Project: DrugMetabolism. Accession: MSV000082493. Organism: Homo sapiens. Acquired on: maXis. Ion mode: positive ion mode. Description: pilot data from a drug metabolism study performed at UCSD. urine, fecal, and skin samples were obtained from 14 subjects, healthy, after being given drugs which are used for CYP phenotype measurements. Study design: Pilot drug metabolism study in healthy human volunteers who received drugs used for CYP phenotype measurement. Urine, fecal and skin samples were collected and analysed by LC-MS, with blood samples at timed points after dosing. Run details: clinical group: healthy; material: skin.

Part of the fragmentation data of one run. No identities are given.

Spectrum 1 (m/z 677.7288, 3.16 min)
371.227 12; 366.136 12; 365.137 55;
337.106 42; 265.162 17; 221.136 21;
199.123 12; 190.121 12; 177.110 58;
175.097 11; 155.100 15; 134.086 12;
133.083 100; 89.055 65

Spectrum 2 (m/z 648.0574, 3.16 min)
646.021 5; 481.248 4; 338.112 17;
337.105 100; 335.185 17; 221.137 7;
177.111 17; 155.098 9; 144.073 4;
139.073 6; 133.083 14; 124.077 8;
89.056 21; 87.038 5

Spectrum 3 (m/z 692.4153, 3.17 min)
591.361 9; 375.171 9; 309.182 11;
265.163 10; 221.137 37; 210.111 10;
199.123 12; 188.101 10; 177.110 59;
175.096 12; 166.087 9; 155.096 16;
133.082 100; 89.054 89

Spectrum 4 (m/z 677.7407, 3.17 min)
366.139 40; 365.191 11; 365.139 100;
363.186 15; 351.217 13; 337.200 13;
337.106 50; 221.139 24; 177.109 42;
155.099 15; 145.081 19; 133.083 65;
117.088 12; 89.056 51

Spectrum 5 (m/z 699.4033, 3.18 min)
697.718 68; 697.381 100; 657.372 25;
265.160 37; 243.151 32; 177.112 80;
175.097 27; 166.089 25; 155.097 26;
146.094 26; 145.084 26; 133.082 92;
89.055 37; 87.042 29

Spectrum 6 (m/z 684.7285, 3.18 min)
683.050 81; 682.706 60; 682.315 28;
435.227 23; 419.259 27; 265.163 22;
232.130 29; 221.134 26; 183.113 23;
177.112 33; 144.075 41; 133.083 59;
113.057 28; 89.056 100

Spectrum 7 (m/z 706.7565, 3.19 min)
705.078 15; 415.253 13; 365.127 17;
351.212 17; 327.203 14; 221.140 35;
199.122 36; 188.102 14; 177.110 66;
155.094 17; 133.084 100; 117.089 15;
89.055 61; 87.039 19

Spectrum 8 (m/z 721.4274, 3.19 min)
719.747 14; 701.380 10; 397.248 12;
353.208 12; 221.135 29; 219.131 13;
199.129 10; 177.111 89; 175.098 10;
166.086 10; 133.082 100; 131.070 15;
89.054 67; 87.039 20

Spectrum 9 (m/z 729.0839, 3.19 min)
729.074 100; 727.411 33; 727.061 25;
726.742 21; 701.386 14; 423.706 13;
367.209 12; 342.196 12; 254.140 14;
221.132 20; 177.114 24; 146.093 16;
133.082 47; 89.057 15

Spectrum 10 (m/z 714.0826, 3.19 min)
712.393 93; 712.048 29; 631.145 27;
569.321 30; 481.275 32; 378.223 25;
341.199 35; 193.131 35; 177.112 52;
171.102 32; 144.076 27; 133.085 100;
131.085 24; 89.056 28

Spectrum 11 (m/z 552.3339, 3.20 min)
550.798 18; 550.298 20; 375.148 15;
339.114 26; 221.136 46; 210.119 16;
177.111 62; 146.093 18; 133.083 100;
124.078 44; 123.078 14; 102.062 21;
89.057 89; 80.052 22

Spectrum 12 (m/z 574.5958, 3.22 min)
573.064 25; 572.029 16; 411.154 13;
365.133 100; 337.104 37; 243.155 17;
223.145 13; 219.107 16; 177.107 47;
144.075 16; 134.086 13; 133.082 65;
89.059 30; 87.039 18

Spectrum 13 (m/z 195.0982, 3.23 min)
195.098 100; 191.036 4; 182.090 6;
176.077 5; 171.071 5; 161.089 4;
151.036 5; 145.100 4; 135.117 6;
109.097 4; 107.064 4; 105.031 4;
99.040 3; 97.987 4

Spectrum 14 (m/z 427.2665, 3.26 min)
427.267 100; 425.212 15; 424.238 3;
419.763 2; 397.166 2; 396.215 2;
389.230 3; 331.091 2; 310.110 2;
279.218 2; 265.146 3; 227.119 2;
151.082 2; 149.051 2

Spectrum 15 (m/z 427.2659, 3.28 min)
427.269 100; 425.253 18; 425.214 31;
383.161 7; 373.231 8; 370.418 7;
351.212 14; 293.057 7; 285.139 8;
267.132 14; 178.056 9; 167.107 10;
160.124 7; 99.049 7

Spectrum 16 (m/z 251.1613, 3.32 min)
251.162 100; 249.147 14; 239.131 7;
233.155 7; 225.226 6; 224.109 6;
197.010 9; 191.105 6; 180.102 7;
169.109 6; 149.094 7; 137.084 6;
135.113 6; 105.030 5

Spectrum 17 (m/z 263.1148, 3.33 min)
263.118 29; 261.109 100; 259.100 2;
256.125 1; 253.146 1; 233.094 1;
224.098 2; 219.076 2; 209.152 1;
198.071 2; 196.959 1; 184.118 1;
139.030 5; 83.068 2

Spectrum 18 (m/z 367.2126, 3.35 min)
367.209 95; 365.276 4; 365.231 17;
365.189 23; 365.137 100; 349.202 7;
336.973 3; 320.115 3; 316.144 3;
288.109 3; 278.125 4; 272.157 3;
181.004 4; 163.075 6

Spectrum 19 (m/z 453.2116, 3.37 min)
453.213 62; 451.329 6; 451.271 100;
451.200 16; 393.221 6; 337.153 6;
336.191 6; 335.184 20; 334.084 7;
333.104 6; 311.049 9; 309.170 17;
261.107 13; 213.094 5

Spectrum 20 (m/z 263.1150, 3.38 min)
263.115 34; 261.109 100; 261.069 3;
127.105 1

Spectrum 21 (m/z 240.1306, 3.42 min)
164.076 9; 163.073 100; 123.042 2;
117.087 10; 106.032 2; 105.029 24;
99.077 1

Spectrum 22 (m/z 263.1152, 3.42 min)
263.116 33; 261.109 100; 261.069 2

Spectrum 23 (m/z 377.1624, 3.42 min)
313.095 3; 295.086 4; 260.098 2;
259.103 6; 258.101 100; 215.022 1;
206.087 3; 197.081 6; 197.010 2;
179.000 2

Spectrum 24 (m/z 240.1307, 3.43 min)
165.079 1; 164.077 8; 163.073 100;
123.041 2; 117.087 11; 106.032 1;
105.029 25; 99.075 1

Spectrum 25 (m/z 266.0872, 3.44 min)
254.018 16; 253.016 100; 249.146 12;
235.005 8; 232.997 8; 200.980 20;
196.945 9; 182.975 8; 163.073 12;
155.105 11; 149.003 8; 123.040 7;
117.088 9; 105.028 80

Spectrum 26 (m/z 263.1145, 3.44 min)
263.114 25; 261.110 100; 140.071 1

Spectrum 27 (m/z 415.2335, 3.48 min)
415.233 100; 397.236 15; 327.137 6;
295.150 6; 235.129 15; 227.128 23;
190.111 6; 189.109 24; 175.109 15;
171.098 12; 149.057 15; 125.093 19;
121.060 5; 89.051 5

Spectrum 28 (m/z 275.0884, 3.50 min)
275.090 100; 257.972 3; 247.102 3;
245.090 2; 239.182 3; 217.104 2;
215.101 2; 204.947 2; 202.040 2;
198.969 3; 169.086 3; 163.108 3;
157.079 4; 115.075 2

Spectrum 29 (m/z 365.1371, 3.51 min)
365.135 100; 363.217 8; 347.177 3;
309.149 2; 306.205 2; 304.994 2;
289.070 2; 274.220 2; 271.082 2;
249.137 2; 243.097 3; 241.119 2;
236.076 2; 149.112 3

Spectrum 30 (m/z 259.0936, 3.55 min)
259.094 100; 155.104 1
